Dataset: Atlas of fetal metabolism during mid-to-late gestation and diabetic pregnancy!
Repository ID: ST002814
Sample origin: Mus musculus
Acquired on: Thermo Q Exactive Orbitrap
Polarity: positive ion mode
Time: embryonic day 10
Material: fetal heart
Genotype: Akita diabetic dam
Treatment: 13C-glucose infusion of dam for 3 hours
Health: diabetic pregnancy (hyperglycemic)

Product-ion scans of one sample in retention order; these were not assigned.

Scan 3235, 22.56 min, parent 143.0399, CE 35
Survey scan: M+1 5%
peak_mz	Int.
120.0242	1.00
97.0085	0.16
120.0571	0.03
87.9356	0.02

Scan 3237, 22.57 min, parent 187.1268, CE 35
peak_mz	Int.
128.9541	1.00
88.0225	0.35
187.1272	0.19
83.0863	0.08
176.9183	0.06
52.9210	0.05
102.0881	0.05

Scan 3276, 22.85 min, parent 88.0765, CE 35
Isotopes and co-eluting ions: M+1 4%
peak_mz	Int.
72.0816	1.00
80.1358	0.16
61.4083	0.15
75.6830	0.14
57.8301	0.13

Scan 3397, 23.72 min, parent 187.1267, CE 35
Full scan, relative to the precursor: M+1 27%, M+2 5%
peak_mz	Int.
88.0223	1.00
187.1273	0.66
83.0867	0.14
54.8952	0.12
